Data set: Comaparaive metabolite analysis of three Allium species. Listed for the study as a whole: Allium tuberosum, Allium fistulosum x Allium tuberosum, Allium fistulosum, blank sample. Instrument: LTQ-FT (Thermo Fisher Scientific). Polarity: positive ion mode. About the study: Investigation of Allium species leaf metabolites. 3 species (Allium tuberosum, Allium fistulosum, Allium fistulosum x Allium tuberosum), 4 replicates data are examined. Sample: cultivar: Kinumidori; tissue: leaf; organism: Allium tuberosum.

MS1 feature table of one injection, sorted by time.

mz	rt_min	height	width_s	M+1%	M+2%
615.396	53.38	1.6e4	10	-	-
847.611	53.40	2.6e4	35	-	-
1385.838	53.45	5.9e4	26	86	-
898.637	53.45	2.7e4	42	-	-
694.500	53.45	2.6e4	40	-	-
702.203	53.45	2.0e4	29	37	-
1186.314	53.45	1.2e4	13	-	-
408.254	53.48	3.2e4	19	62	-
1133.751	53.48	2.7e4	19	-	-
1152.592	53.48	2.5e4	29	75	78
1198.698	53.48	2.2e4	33	132	-
795.568	53.48	1.4e4	32	-	-
519.133	53.48	1.4e4	19	-	-
642.201	53.48	1.2e4	26	-	-
796.530	53.50	4.3e4	18	94	-
1184.807	53.50	1.8e4	9	105	-
814.992	53.50	1.6e4	16	-	-
1385.775	53.50	1.3e4	23	79	-
799.538	53.52	4.1e4	36	61	-
815.511	53.52	3.0e4	29	-	-
1038.493	53.52	3.0e4	42	70	89
721.511	53.52	2.5e4	32	-	-
861.625	53.52	1.9e4	25	-	-
656.528	53.52	1.7e4	22	-	-
1271.687	53.52	1.7e4	18	97	-
811.405	53.52	1.5e4	13	-	-
702.231	53.52	1.3e4	16	-	-
1155.593	53.52	1.3e4	16	-	-
808.599	53.55	6.8e4	29	48	15
1132.748	53.55	3.8e4	30	-	-
615.490	53.55	3.0e4	20	31	-
794.564	53.55	2.3e4	25	-	-
864.625	53.55	1.9e4	23	-	-
816.989	53.55	1.8e4	15	-	-
848.614	53.55	1.6e4	32	-	-
1162.350	53.55	1.5e4	13	-	-
784.530	53.57	1.9e4	23	89	-
1173.308	53.57	1.3e4	10	-	-
1011.731	53.57	1.3e4	7	-	-
777.539	53.57	1.2e4	29	-	-
380.038	53.60	1.7e4	32	-	-
861.509	53.60	1.6e4	35	-	-
816.515	53.60	1.5e4	20	-	-
408.254	53.62	2.9e4	11	-	-
796.588	53.62	2.9e4	23	-	-
631.403	53.62	1.9e4	20	-	-
1124.725	53.62	1.9e4	19	-	-
615.395	53.65	1.2e4	10	-	-
649.414	53.69	2.2e4	14	-	-
435.291	53.72	3.5e4	14	42	-
1119.737	53.72	1.7e4	26	-	-
602.432	53.74	6.0e4	13	32	-
565.407	53.74	4.2e4	14	49	-
661.414	53.74	2.3e4	14	-	-
615.396	53.74	1.9e4	16	38	-
794.564	53.74	1.8e4	6	-	-
583.407	53.74	1.6e4	13	-	-
719.231	53.74	1.3e4	15	-	-
629.207	53.74	1.2e4	11	-	-
617.407	53.79	1.9e4	7	-	-
1111.138	53.79	1.2e4	9	-	-
743.199	53.81	1.3e4	16	-	-
823.610	53.84	2.0e4	24	-	-
753.556	53.86	4.0e4	35	51	-
591.501	53.86	3.9e4	38	49	-
617.410	53.86	2.3e4	11	39	-
380.029	53.86	1.8e4	31	-	-
1163.353	53.86	1.2e4	38	-	-
998.297	53.89	2.8e4	164	-	-
1187.200	53.89	2.7e4	21	-	-
792.515	53.89	1.3e4	19	-	-
595.157	53.89	1.2e4	21	-	-
1225.706	53.91	8.6e4	18	75	34
784.599	53.91	3.8e4	25	-	-
642.201	53.91	1.8e4	23	-	-
1225.659	53.91	1.5e4	12	52	-
867.269	53.91	1.4e4	26	-	-
1255.830	53.91	1.3e4	12	-	-
1037.281	53.91	1.2e4	24	-	-
772.529	53.91	1.2e4	9	-	-
639.405	53.94	5.1e4	26	54	-
1361.839	53.94	4.0e4	27	89	35
655.379	53.94	2.7e4	18	-	-
1186.698	53.96	2.4e4	14	85	-
814.993	53.96	2.2e4	38	-	-
611.279	53.96	1.3e4	27	-	-
791.511	53.99	2.0e4	25	-	-
853.254	53.99	1.8e4	32	-	-
837.509	53.99	1.3e4	15	-	-
309.998	54.01	4.4e4	29	-	-
775.538	54.01	4.0e4	24	55	-
541.284	54.01	1.9e4	19	-	-
779.234	54.01	1.5e4	69	-	-
1124.651	54.04	7.3e4	77	-	-
816.990	54.04	2.0e4	60	-	-
785.602	54.04	1.9e4	26	-	-
601.429	54.04	1.7e4	10	-	-
1139.729	54.04	1.3e4	85	-	-
850.258	54.06	6.9e4	249	-	-
1101.668	54.06	1.6e4	12	-	-
609.241	54.06	1.5e4	13	-	-
818.417	54.06	1.2e4	14	-	-
925.278	54.09	3.6e4	100	-	-
1013.314	54.09	2.8e4	77	-	-
1147.338	54.09	2.2e4	74	-	-
1149.336	54.09	1.9e4	13	-	-
676.316	54.09	1.8e4	12	-	-
1072.317	54.11	3.8e4	87	-	-
999.297	54.11	2.9e4	182	-	-
793.250	54.11	1.5e4	62	-	-
1001.295	54.11	1.4e4	41	-	-
851.258	54.14	4.5e4	97	-	-
378.029	54.14	4.4e4	63	-	-
380.029	54.14	3.0e4	35	-	-
792.447	54.14	2.0e4	81	-	-
941.291	54.14	1.3e4	40	-	-
1096.244	54.16	3.2e4	37	-	-
642.201	54.16	2.0e4	20	-	-
948.206	54.16	1.8e4	55	-	-
1090.330	54.16	1.3e4	22	-	-
1171.265	54.16	1.2e4	42	-	-
945.207	54.21	4.9e4	44	-	-
308.001	54.21	3.9e4	33	-	-
1019.226	54.21	3.2e4	63	-	-
1167.267	54.21	3.2e4	51	-	-
806.464	54.21	2.2e4	31	-	-
818.988	54.21	1.4e4	34	-	-
929.232	54.21	1.4e4	14	-	-
813.377	54.24	5.6e4	57	-	-
381.037	54.24	4.1e4	73	-	-
798.168	54.24	1.9e4	60	-	-
810.616	54.24	1.5e4	26	-	-
855.212	54.24	1.3e4	29	-	-
1160.354	54.27	2.3e4	16	113	-
739.357	54.27	2.2e4	47	-	-
801.554	54.27	2.0e4	31	-	-
1079.271	54.27	1.6e4	54	-	-
237.188	54.27	1.2e4	14	-	-
864.273	54.29	6.9e4	72	62	32
1086.333	54.29	5.0e4	77	89	79
938.293	54.29	4.7e4	62	-	-
1168.268	54.29	3.3e4	55	93	-
1020.227	54.29	2.8e4	54	96	55
940.291	54.29	2.2e4	67	-	-
1077.273	54.29	2.1e4	38	-	-
887.398	54.29	2.0e4	63	81	-
792.249	54.29	1.9e4	79	-	-
799.164	54.29	1.6e4	65	-	-
617.517	54.29	1.5e4	34	-	-
798.404	54.29	1.4e4	39	-	-
1123.594	54.29	1.3e4	9	-	-
817.529	54.29	1.2e4	11	-	-
949.204	54.29	1.2e4	20	-	-
1115.343	54.29	1.2e4	29	-	-
583.417	54.32	4.5e4	28	58	-
1073.317	54.32	3.4e4	103	89	-
1388.858	54.32	1.5e4	19	-	-
796.599	54.35	4.6e4	32	48	-
1093.246	54.37	5.2e4	63	88	83
308.001	54.37	4.7e4	42	-	-
797.167	54.37	4.1e4	62	-	-
946.208	54.37	3.8e4	47	80	-
797.403	54.37	2.7e4	46	-	-
1140.702	54.37	2.0e4	74	-	-
924.277	54.40	4.6e4	78	-	-
1124.726	54.40	2.6e4	13	-	-
814.377	54.40	2.5e4	56	65	-
1075.315	54.40	2.0e4	60	-	-
1148.336	54.40	1.9e4	31	-	-
794.583	54.40	1.6e4	11	-	-
1078.272	54.40	1.6e4	40	-	-
889.241	54.40	1.5e4	40	-	-
871.187	54.43	5.4e4	60	64	49
810.439	54.43	2.0e4	40	-	-
1170.265	54.43	1.9e4	63	-	-
609.240	54.43	1.5e4	30	-	-
1147.073	54.43	1.4e4	9	-	-
818.919	54.43	1.3e4	16	-	-
609.314	54.45	1.5e4	22	-	-
309.998	54.48	3.9e4	37	-	-
469.356	54.50	6.9e4	125	33	-
1123.755	54.50	1.8e4	192	75	-
601.428	54.53	3.6e4	12	52	-
1000.295	54.53	2.1e4	84	-	-
1110.634	54.53	1.6e4	20	131	-
601.408	54.53	1.3e4	17	-	-
1209.709	54.55	1.9e4	15	81	-
565.406	54.55	1.8e4	11	-	-
615.396	54.55	1.4e4	17	-	-
1097.243	54.58	1.5e4	54	-	-
756.575	54.58	1.3e4	22	-	-
927.274	54.60	1.8e4	37	-	-
891.284	54.60	1.6e4	18	-	-
723.382	54.60	1.4e4	20	-	-
1141.629	54.60	1.2e4	25	-	-
649.127	54.63	3.9e4	63	-	-
271.189	54.63	1.6e4	27	-	-
642.225	54.63	1.3e4	62	-	-
1114.344	54.63	1.2e4	22	-	-
668.179	54.63	1.2e4	34	-	-
628.186	54.65	3.6e4	58	-	-
608.272	54.65	1.3e4	41	-	-
643.213	54.68	4.8e4	79	-	-
631.194	54.68	2.2e4	82	42	-
280.249	54.68	1.7e4	36	-	-
723.147	54.71	1.9e4	72	-	-
630.182	54.71	1.4e4	34	-	-
651.124	54.71	1.3e4	47	-	-
1115.341	54.71	1.3e4	27	-	-
642.201	54.73	2.0e4	39	-	-
702.231	54.73	1.6e4	31	-	-
1162.351	54.73	1.3e4	24	-	-
790.234	54.73	1.3e4	16	-	-
628.219	54.76	1.3e4	27	-	-
645.209	54.76	1.2e4	42	-	-
1139.624	54.79	4.2e4	77	68	-
783.578	54.79	3.0e4	53	24	-
793.450	54.79	1.3e4	77	-	-
816.219	54.79	1.3e4	77	-	-
1253.543	54.81	2.3e4	60	-	-
470.359	54.81	2.2e4	24	-	-
758.589	54.81	1.7e4	17	-	-
1224.789	54.81	1.6e4	14	-	-
1189.709	54.81	1.5e4	13	-	-
629.185	54.81	1.3e4	69	-	-
756.559	54.84	8.3e4	59	-	-
594.159	54.84	1.5e4	25	-	-
1113.342	54.84	1.4e4	31	-	-
786.606	54.84	1.2e4	47	-	-
776.220	54.84	1.2e4	42	68	-
926.275	54.86	2.6e4	72	-	-
237.188	54.86	1.5e4	14	-	-
1123.719	54.89	3.8e4	20	-	-
628.186	54.89	3.4e4	16	-	-
236.186	54.89	1.8e4	6	-	-
630.182	54.89	1.5e4	14	-	-
1139.698	54.92	2.7e4	30	-	-
1142.668	54.92	2.1e4	74	-	-
1367.857	54.92	1.9e4	30	-	-
1223.783	54.92	1.7e4	24	-	-
1254.547	54.92	1.6e4	55	44	-
1495.681	54.92	1.3e4	8	-	-
1114.344	54.92	1.3e4	8	-	-
1123.595	54.92	1.2e4	10	-	-
758.557	54.94	2.7e4	31	-	-
644.210	54.97	3.0e4	77	-	-
650.127	54.97	1.4e4	59	-	-
236.181	55.05	1.4e4	20	-	-
609.241	55.08	6.6e4	57	-	-
1080.891	55.08	6.1e4	16	-	-
570.829	55.08	5.3e4	18	46	-
810.844	55.08	4.8e4	52	-	-
609.313	55.08	3.6e4	32	-	-
612.292	55.08	3.2e4	46	-	-
1081.560	55.08	2.9e4	15	-	-
852.395	55.08	2.2e4	12	-	-
609.218	55.08	1.7e4	11	-	-
540.966	55.08	1.6e4	14	-	-
1114.557	55.10	7.7e4	49	-	-
1361.268	55.10	5.2e4	49	99	-
376.028	55.10	3.9e4	9	-	-
844.463	55.10	2.4e4	13	-	-
547.937	55.10	2.3e4	9	-	-
811.876	55.10	1.8e4	9	-	-
539.609	55.10	1.7e4	23	-	-
812.923	55.10	1.6e4	7	-	-
612.210	55.10	1.6e4	11	-	-
811.377	55.13	5.2e4	7	-	-
539.621	55.13	2.5e4	9	-	-
269.814	55.13	2.3e4	9	-	-
359.750	55.13	1.9e4	9	-	-
611.299	55.13	1.4e4	6	-	-
307.993	55.13	1.3e4	10	-	-
1114.520	55.13	1.2e4	51	-	-
311.001	55.17	6.6e4	12	18	-
1115.559	55.17	6.1e4	31	-	-
1080.222	55.17	3.5e4	19	130	-
309.993	55.17	2.8e4	23	-	-
553.589	55.17	1.4e4	12	-	-
311.989	55.17	1.4e4	16	-	-
541.289	55.20	5.0e4	9	-	-
478.988	55.25	5.5e4	32	-	-
307.997	55.25	5.3e4	13	16	35
1116.062	55.25	3.2e4	38	-	-
236.184	55.27	6.8e4	19	-	-
480.984	55.30	4.8e4	9	29	52
313.992	55.30	2.7e4	25	-	-
307.994	55.30	2.5e4	28	33	74
609.230	55.34	1.3e4	41	-	-
311.998	55.37	2.3e4	13	-	-
1115.524	55.39	1.2e4	41	-	-
267.951	55.42	5.4e4	9	-	-
816.972	55.42	3.9e4	41	-	-
312.999	55.44	3.9e4	19	-	-
811.377	55.44	3.7e4	19	-	-
816.942	55.44	1.5e4	23	-	-
829.876	55.44	1.4e4	30	-	-
812.977	55.46	1.7e4	33	-	-
1104.711	55.46	1.2e4	25	-	-
1218.517	55.49	1.5e4	9	-	-
821.404	55.51	1.5e4	29	-	-
265.954	55.54	6.9e4	12	-	-
236.184	55.54	3.8e4	7	-	-
267.951	55.56	6.8e4	10	-	-
235.183	55.58	4.4e4	6	-	-
818.969	55.63	1.7e4	23	-	-
829.375	55.63	1.7e4	35	-	-
810.343	55.66	6.8e4	52	-	-
810.956	55.66	5.9e4	15	49	-
380.033	55.66	5.2e4	22	-	-
313.992	55.66	4.3e4	19	-	-
553.932	55.66	4.1e4	20	-	-
625.278	55.66	3.6e4	33	-	-
553.254	55.66	3.6e4	7	-	-
814.974	55.66	3.6e4	35	-	-
626.347	55.66	2.7e4	20	-	-
1185.656	55.66	2.6e4	28	-	-
811.943	55.66	2.5e4	15	-	-
821.907	55.66	2.5e4	6	-	-
579.272	55.66	2.4e4	20	-	-
269.948	55.66	2.2e4	22	-	-
540.623	55.66	2.1e4	6	-	-
830.897	55.66	1.9e4	35	-	-
1119.733	55.66	1.9e4	33	-	-
819.005	55.66	1.6e4	41	-	-
810.502	55.66	1.3e4	6	-	-
376.032	55.66	1.3e4	7	-	-
810.294	55.66	1.2e4	45	-	-
311.992	55.68	3.1e4	13	-	-
548.272	55.68	2.2e4	28	55	-
534.939	55.71	2.7e4	33	74	-
267.951	55.75	6.2e4	15	-	-
377.042	55.75	1.2e4	9	-	-
811.891	55.83	1.2e4	47	-	-
415.199	55.92	1.4e4	10	-	-
820.998	55.95	1.6e4	9	-	-
540.955	55.95	1.5e4	9	-	-
308.007	55.95	1.3e4	18	-	-
267.951	55.97	5.9e4	22	-	-
817.005	56.05	1.3e4	10	-	-
311.001	56.07	7.4e4	25	9	-
553.931	56.07	2.3e4	24	-	-
269.948	56.15	1.3e4	18	-	-
307.993	56.17	2.4e4	19	-	-
265.955	56.22	5.6e4	13	-	-
380.033	56.24	3.2e4	22	-	-
810.281	56.24	1.2e4	34	-	-
309.005	56.27	7.4e4	13	-	-
265.954	56.27	7.0e4	22	-	-
821.913	56.34	1.4e4	23	-	-
379.039	56.37	1.5e4	60	-	-
810.320	56.37	1.5e4	22	-	-
816.955	56.39	1.4e4	19	-	-
377.042	56.39	1.2e4	41	-	-
236.184	56.44	5.2e4	16	-	-
309.994	56.46	3.7e4	22	-	-
376.040	56.58	8.4e4	6	-	-
309.004	56.58	7.8e4	12	-	-
309.995	56.58	6.1e4	10	-	-
308.005	56.58	4.7e4	6	-	-
820.157	56.63	1.3e4	15	-	-
311.002	56.66	7.2e4	7	-	-
267.952	56.66	5.2e4	9	-	-
376.040	56.78	7.6e4	12	-	-
236.185	56.78	5.2e4	9	-	-
310.005	56.78	1.6e4	9	-	-
